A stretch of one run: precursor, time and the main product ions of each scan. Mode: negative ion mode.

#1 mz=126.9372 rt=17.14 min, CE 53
61.1187/10.9
62.2808/11.0
82.9465/100.0
91.9893/19.3
100.3671/13.4
123.5966/10.8

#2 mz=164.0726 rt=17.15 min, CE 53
55.0478/40.5
71.9635/52.1
77.9124/41.0
91.9913/100.0
102.0629/49.1

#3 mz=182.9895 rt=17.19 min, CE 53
68.9958/100.0
112.9871/23.7

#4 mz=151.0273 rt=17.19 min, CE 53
65.9985/16.4
108.0217/72.3
141.0326/13.3
151.0275/100.0

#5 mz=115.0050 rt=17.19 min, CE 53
52.7504/39.5
71.0141/100.0
73.0454/50.4
78.1236/52.5
100.4994/51.2

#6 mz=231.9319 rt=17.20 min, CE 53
61.9887/27.4
91.9909/34.2
95.9706/29.0
99.9270/100.0
137.0556/25.0
187.9428/33.6

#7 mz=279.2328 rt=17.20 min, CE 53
59.8329/91.7
66.1331/86.6
69.5175/93.7
106.0443/85.2
107.6364/100.0
148.3185/98.1
172.7411/83.2
178.1529/92.1
267.6263/96.5

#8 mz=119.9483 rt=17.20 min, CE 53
51.8407/9.1
55.9896/7.4
61.9885/100.0
75.7582/7.5
76.2100/8.9
90.5774/10.1
91.9913/13.3
94.5218/9.4
97.3407/8.2
109.3235/9.7

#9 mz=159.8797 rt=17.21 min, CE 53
59.9875/23.0
61.9885/100.0
91.9900/26.7
102.1138/26.6
141.8695/58.5
159.8807/35.2

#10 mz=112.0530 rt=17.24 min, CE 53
51.9017/1.1
62.0914/1.3
112.0531/100.0

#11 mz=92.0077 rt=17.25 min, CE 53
57.3260/100.0
64.0412/80.9
66.8294/85.9
70.5384/89.8

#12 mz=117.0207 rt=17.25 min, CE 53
73.0297/100.0
99.0097/9.9
117.0209/24.7

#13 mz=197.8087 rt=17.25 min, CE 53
61.9885/56.2
91.9932/14.9
146.0928/13.1
160.8437/26.1
162.8403/100.0
197.8090/49.5

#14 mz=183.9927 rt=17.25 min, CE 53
57.9757/20.8
68.9958/100.0
69.9995/35.9
91.9904/8.4
112.9872/8.2
113.9907/17.4
121.0359/9.6
169.1916/8.4

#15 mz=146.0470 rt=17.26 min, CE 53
61.9882/64.2
74.0250/59.1
91.9921/100.0
102.0570/47.3

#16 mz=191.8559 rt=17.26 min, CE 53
61.9884/100.0
69.9576/17.2
91.9901/40.4
145.8634/69.6
163.8744/67.1

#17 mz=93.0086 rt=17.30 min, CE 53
51.4628/85.4
54.4453/94.1
64.1494/94.9
65.7253/99.0
68.9638/100.0
75.3751/88.6
84.6866/95.5

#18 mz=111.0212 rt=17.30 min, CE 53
54.9711/2.7
78.9594/11.9
91.9921/6.2
111.0214/100.0

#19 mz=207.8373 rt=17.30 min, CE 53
55.3439/30.2
58.8655/33.3
61.9885/100.0
81.0947/36.1
91.9917/95.5

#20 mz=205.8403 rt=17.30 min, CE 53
54.0832/37.6
83.8728/39.6
93.0952/41.8
96.1081/39.8
103.0523/39.9
125.8746/100.0
136.8595/44.2
137.8983/44.9
160.8827/51.2

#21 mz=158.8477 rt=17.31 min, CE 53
58.9049/16.4
76.9859/19.6
91.9893/30.0
110.9775/20.1
116.0658/20.3
143.0358/21.5
158.8477/100.0

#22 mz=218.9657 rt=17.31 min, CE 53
68.9959/100.0
91.9928/22.9
112.9053/20.8
154.9488/20.8

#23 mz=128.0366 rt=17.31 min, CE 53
61.9884/100.0
85.0001/6.3
88.0413/18.6
100.0699/6.4

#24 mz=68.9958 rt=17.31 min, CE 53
51.3965/78.4
66.3763/100.0

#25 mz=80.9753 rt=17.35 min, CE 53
52.9111/93.0
56.1861/72.5
59.2203/89.8
60.4384/79.7
63.9904/94.1
64.8339/95.6
75.4428/100.0

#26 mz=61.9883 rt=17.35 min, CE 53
61.9883/100.0

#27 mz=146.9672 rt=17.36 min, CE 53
61.9884/100.0

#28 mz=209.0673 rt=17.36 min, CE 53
52.9099/41.8
53.0387/48.4
77.0901/58.6
91.9882/100.0
91.9933/100.0
128.8307/61.3
134.1796/63.9

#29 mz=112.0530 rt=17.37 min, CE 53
68.9959/100.0

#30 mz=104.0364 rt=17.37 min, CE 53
59.9986/24.2
72.0093/77.0
74.0250/100.0
104.0368/80.0

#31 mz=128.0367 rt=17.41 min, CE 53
67.8877/2.2
82.0301/3.2
94.7113/2.2
110.2845/2.5
121.3241/2.1
128.0369/100.0

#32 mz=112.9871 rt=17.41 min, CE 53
68.9958/100.0

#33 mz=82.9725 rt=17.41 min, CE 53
55.3040/80.8
69.4241/100.0
70.9869/85.2

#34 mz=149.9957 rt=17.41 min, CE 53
50.5305/47.4
71.3080/43.8
77.0719/45.0
84.9307/46.8
91.9926/100.0

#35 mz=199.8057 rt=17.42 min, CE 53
58.1560/38.2
67.1294/40.7
84.2243/40.1
91.9886/100.0
91.9942/83.3
162.8408/85.7

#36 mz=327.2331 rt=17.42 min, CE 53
61.9620/63.6
70.0214/65.0
91.9904/100.0
186.9407/79.1
264.2309/75.9
281.2478/82.9
320.2148/80.6

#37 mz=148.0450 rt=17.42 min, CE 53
51.0588/49.4
61.9885/100.0
79.9961/69.7
91.9891/78.0

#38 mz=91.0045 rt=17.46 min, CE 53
51.1997/100.0
55.3275/80.1
64.5018/85.3
69.0926/92.4
78.7369/99.4
86.8867/92.4

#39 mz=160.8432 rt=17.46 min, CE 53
51.0771/3.4
60.0749/3.0
85.1143/3.0
91.9926/4.7
111.0847/3.9
138.8340/3.4
160.8433/100.0

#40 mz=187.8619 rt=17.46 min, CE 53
61.9884/100.0
141.8694/64.1
159.8799/47.9
187.8625/5.6

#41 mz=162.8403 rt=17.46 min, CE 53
61.9885/7.5
82.0491/3.1
91.9925/4.8
117.1242/3.8
162.8404/100.0

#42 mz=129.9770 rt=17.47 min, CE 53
61.9883/100.0
78.0548/4.3
88.0412/6.9
91.9913/10.4
127.8497/4.6

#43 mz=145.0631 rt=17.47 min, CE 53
60.4902/60.3
64.3188/71.3
122.3225/67.1
126.2668/72.1
127.0739/77.9
145.0630/100.0

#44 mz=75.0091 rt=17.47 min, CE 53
56.9896/9.9
75.0091/100.0

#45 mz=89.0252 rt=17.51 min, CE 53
52.4824/1.4
62.8169/1.4
71.0139/2.5
83.1834/1.5
87.0095/2.0
89.0251/100.0

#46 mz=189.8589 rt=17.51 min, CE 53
61.9884/100.0
91.9885/5.1
91.9935/5.7
143.8665/51.1
161.8769/33.8

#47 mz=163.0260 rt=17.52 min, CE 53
51.0810/34.3
55.0195/31.3
61.9883/100.0
80.9513/33.0
91.9905/46.9

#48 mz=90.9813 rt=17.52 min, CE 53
54.1231/87.5
63.6056/83.4
69.9903/100.0

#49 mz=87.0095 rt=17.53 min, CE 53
62.7391/67.9
68.7052/69.6
71.4765/100.0
82.8511/76.6

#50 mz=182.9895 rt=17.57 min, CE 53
68.9959/100.0
112.9871/23.7

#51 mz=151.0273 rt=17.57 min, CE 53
55.9975/10.9
62.8841/10.6
108.0220/72.9
151.0274/100.0

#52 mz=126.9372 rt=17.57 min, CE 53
82.9466/100.0
91.9924/9.8
110.9464/9.6

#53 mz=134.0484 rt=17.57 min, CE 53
92.0264/17.4
107.0376/38.7
120.9510/10.1
134.0486/100.0

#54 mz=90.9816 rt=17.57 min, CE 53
64.7911/100.0
74.4372/82.8
77.5600/78.7
85.3687/83.0
88.9966/98.4

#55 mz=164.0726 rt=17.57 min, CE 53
59.7831/71.9
67.7897/96.2
71.6164/100.0
84.0911/84.4
84.7045/80.1
103.6852/85.0
147.0468/95.9

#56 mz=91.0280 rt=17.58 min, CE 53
57.1511/100.0
62.8789/87.4
65.2038/94.0
72.5868/97.0
81.8417/92.8
85.3889/96.5

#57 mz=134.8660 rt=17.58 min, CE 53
65.0145/44.0
66.0098/16.8
89.0249/6.4
92.0262/100.0
106.0296/4.3
133.0171/4.0
134.8669/13.6

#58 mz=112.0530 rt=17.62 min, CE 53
64.0350/0.8
69.0095/1.1
76.9419/1.0
112.0531/100.0

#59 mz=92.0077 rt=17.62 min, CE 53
50.7694/69.2
54.5291/84.3
57.2159/97.7
57.5558/80.4
89.5070/100.0

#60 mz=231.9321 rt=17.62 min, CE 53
56.0811/29.8
61.9884/68.8
91.9900/69.5
99.9267/100.0
199.1508/35.3

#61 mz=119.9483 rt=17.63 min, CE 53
50.2180/6.3
56.2047/7.3
59.9669/7.5
61.9883/100.0
62.5562/6.7
77.6784/7.5
83.4257/6.6
108.5416/8.2

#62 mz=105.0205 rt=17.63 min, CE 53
59.0111/17.4
59.0138/100.0
75.0088/28.1
91.9907/60.1
105.0208/50.4

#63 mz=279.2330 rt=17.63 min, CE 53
60.5271/83.2
91.1675/81.4
146.5526/94.7
153.7175/86.7
171.3477/87.2
172.3650/97.8
174.1433/89.2
193.9503/100.0

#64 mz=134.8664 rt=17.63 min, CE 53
65.0145/42.1
66.0098/15.1
89.0255/8.7
92.0262/100.0
106.0300/4.6
134.8669/13.7

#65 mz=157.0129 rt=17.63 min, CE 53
50.1432/25.4
89.0254/100.0
91.9605/32.2
91.9911/43.1
101.7074/36.2
124.5461/32.0
132.7391/34.5
143.4371/41.5

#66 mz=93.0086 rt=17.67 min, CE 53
51.3321/80.2
54.0455/83.7
54.3517/87.5
55.3692/82.4
65.9986/95.9
71.1307/93.2
79.1402/100.0

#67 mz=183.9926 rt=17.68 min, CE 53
68.9959/100.0
69.9991/50.3
77.8725/9.4
83.9820/10.2
112.9878/11.7
113.9905/21.2

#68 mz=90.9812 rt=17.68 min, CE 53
52.4316/94.1
60.0741/88.0
63.8696/92.4
64.9961/100.0

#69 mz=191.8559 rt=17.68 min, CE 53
52.9016/13.4
61.9883/100.0
91.9906/25.8
142.1316/15.5
145.8636/39.5
159.1448/17.2
163.8739/25.5

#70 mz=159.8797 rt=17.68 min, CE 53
61.9884/100.0
63.9708/15.1
91.9928/24.0
141.8705/24.3
159.8801/25.1

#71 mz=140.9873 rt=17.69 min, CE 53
56.0329/89.1
61.3198/91.6
66.4762/84.7
71.5646/92.7
78.9265/100.0
137.2764/97.9

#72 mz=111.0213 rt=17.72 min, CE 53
50.0415/9.6
51.9931/10.1
78.9005/11.0
78.9594/32.5
111.0214/100.0

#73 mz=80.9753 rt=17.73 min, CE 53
59.1494/84.3
67.4498/79.8
70.0932/100.0

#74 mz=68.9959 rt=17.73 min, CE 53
54.4491/100.0
63.5988/78.9
64.1484/92.2
65.7652/90.8

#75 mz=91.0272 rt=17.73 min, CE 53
61.1530/100.0
77.2009/93.9

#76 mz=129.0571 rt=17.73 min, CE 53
84.9439/100.0
91.9892/76.4
91.9951/51.4
103.0471/29.6

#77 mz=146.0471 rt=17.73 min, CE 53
50.5337/31.1
52.3022/34.4
61.9883/100.0
73.9949/34.4
77.5756/33.4
129.6313/40.3

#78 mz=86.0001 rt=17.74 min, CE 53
53.5352/42.0
57.5334/38.3
86.0003/100.0

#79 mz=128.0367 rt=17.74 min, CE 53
56.9366/15.1
70.0348/17.0
84.9437/100.0
120.8487/18.4

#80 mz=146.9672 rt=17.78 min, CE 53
61.9883/100.0

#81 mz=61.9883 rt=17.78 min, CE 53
61.9883/100.0

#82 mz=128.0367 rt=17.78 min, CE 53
62.9837/3.4
91.9919/8.1
128.0368/100.0

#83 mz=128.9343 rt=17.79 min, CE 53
57.0546/15.6
84.9439/100.0
91.9931/22.7

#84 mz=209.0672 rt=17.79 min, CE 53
68.9501/40.2
91.9882/49.5
91.9932/100.0
172.8819/42.0

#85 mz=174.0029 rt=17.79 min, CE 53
56.8466/8.2
61.9884/100.0
63.1548/11.4
80.6250/10.7
84.5026/10.3
91.9901/17.1
98.3000/10.4
103.0157/10.5
107.5211/9.3
117.2197/9.9

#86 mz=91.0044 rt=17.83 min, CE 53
60.0272/83.4
65.9162/100.0
67.9791/96.6
71.1022/97.7
75.0477/93.7

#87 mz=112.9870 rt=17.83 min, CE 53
68.9958/100.0

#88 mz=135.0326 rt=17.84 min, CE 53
65.0145/38.3
66.0097/19.3
89.0250/7.5
92.0262/100.0
135.0327/66.7

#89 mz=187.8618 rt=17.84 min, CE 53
61.9884/100.0
141.8695/60.9
159.8800/39.4
187.8629/5.4

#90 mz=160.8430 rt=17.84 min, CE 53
52.9172/4.2
60.0033/5.2
87.1062/5.2
91.9915/10.9
160.8433/100.0

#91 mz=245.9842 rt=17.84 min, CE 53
61.9883/100.0

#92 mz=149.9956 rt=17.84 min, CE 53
59.9501/69.0
79.3062/84.4
94.3947/73.8
115.4643/84.0
120.6285/81.5
122.4205/80.0
141.8548/100.0
143.9717/86.1

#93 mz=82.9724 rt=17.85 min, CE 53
50.0401/79.4
51.2575/77.4
57.5194/82.7
61.2225/85.7
62.8277/94.3
68.3378/83.4
71.2693/100.0
79.8258/90.2

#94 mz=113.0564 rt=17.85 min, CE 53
68.9958/100.0
113.0567/4.6

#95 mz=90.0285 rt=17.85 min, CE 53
59.3276/40.5
60.4291/44.5
70.1191/47.8
90.0285/100.0

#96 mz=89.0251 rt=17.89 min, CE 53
51.4167/1.4
71.0140/3.4
72.8686/1.3
89.0251/100.0

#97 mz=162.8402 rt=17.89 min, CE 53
61.9884/19.1
67.7750/6.7
85.5597/6.3
89.7522/6.3
91.9930/7.5
111.5138/5.9
112.6261/5.5
134.6555/6.0
162.8406/100.0

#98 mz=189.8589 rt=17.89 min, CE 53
61.9883/100.0
91.9926/9.2
143.8665/55.4
161.8772/36.4
189.8592/5.4

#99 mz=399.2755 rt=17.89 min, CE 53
50.4222/84.9
65.6107/92.6
70.5969/85.2
74.3339/93.4
91.9914/90.9
118.7716/88.3
129.9349/89.1
173.4743/100.0
178.3065/90.3
178.7616/86.1

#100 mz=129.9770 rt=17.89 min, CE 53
61.9883/100.0
91.9919/6.4

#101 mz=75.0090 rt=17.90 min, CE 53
55.0196/9.3
75.0090/100.0

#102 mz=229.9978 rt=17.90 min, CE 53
53.0604/8.7
59.9451/8.8
68.9958/100.0
69.9992/23.8
105.8705/9.8
112.9876/23.1
113.9904/13.4
114.0628/10.5
183.9936/10.4
188.8235/9.0

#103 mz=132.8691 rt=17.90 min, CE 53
68.9961/66.4
71.0142/51.4
72.9933/22.2
115.0053/94.5
132.8692/100.0

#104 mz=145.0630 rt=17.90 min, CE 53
66.1672/85.4
66.5526/89.0
71.1753/91.6
91.9940/88.9
94.0311/97.9
102.9413/100.0

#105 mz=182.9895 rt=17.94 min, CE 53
68.9959/100.0
112.9871/23.2

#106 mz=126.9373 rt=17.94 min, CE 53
51.5880/11.2
82.9466/100.0
86.1914/13.2
91.9913/19.1
119.4076/10.4

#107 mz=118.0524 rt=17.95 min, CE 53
50.3655/24.0
65.7183/26.3
72.0093/43.2
74.0251/100.0
90.7530/23.1

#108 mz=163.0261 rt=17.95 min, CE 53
52.9471/22.0
54.9978/24.8
56.0637/26.0
61.9749/25.4
61.9883/100.0
99.0341/31.9
118.0853/40.1

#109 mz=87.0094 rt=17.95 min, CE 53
55.4266/100.0
67.8278/94.8

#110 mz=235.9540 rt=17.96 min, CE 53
61.9884/100.0
91.9926/17.2
114.9386/6.5
122.9227/7.1

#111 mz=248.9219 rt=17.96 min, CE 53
91.9893/83.7
91.9941/73.9
95.0303/57.0
99.9273/100.0

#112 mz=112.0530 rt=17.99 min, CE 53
50.1449/1.1
70.5066/1.4
71.4935/1.4
91.9914/1.5
97.0947/1.6
112.0531/100.0

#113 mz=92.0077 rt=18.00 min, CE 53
86.8767/100.0

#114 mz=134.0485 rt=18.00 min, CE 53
56.0134/7.3
91.0315/7.4
91.9901/17.4
92.0262/23.7
107.0379/47.2
112.9315/7.6
134.0486/100.0

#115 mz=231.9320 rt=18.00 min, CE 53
61.9885/94.6
85.9960/29.4
91.9902/43.5
99.9273/100.0
210.0890/33.2

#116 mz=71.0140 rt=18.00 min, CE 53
65.2451/8.5
71.0140/100.0

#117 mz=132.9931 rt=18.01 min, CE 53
65.0224/15.5
68.9957/100.0
71.0138/91.8
91.9029/17.6
115.0049/96.2

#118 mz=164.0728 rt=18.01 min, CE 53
50.4151/71.8
59.1890/71.6
61.8215/80.7
62.9490/76.5
74.8056/89.0
91.9934/100.0
102.9443/84.2
139.5004/78.6
154.6344/94.9

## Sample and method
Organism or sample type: Mus musculus
Acquired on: Thermo Q Exactive Orbitrap
This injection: time: 4 h after injection; material: duodenum intestinal content; treatment: vehicle (saline); sample source: Intestinal content; chromatography: HILIC; Merck SeQuant ZIC-HILIC (150 x 2.1 mm, 5 µm)
Dataset: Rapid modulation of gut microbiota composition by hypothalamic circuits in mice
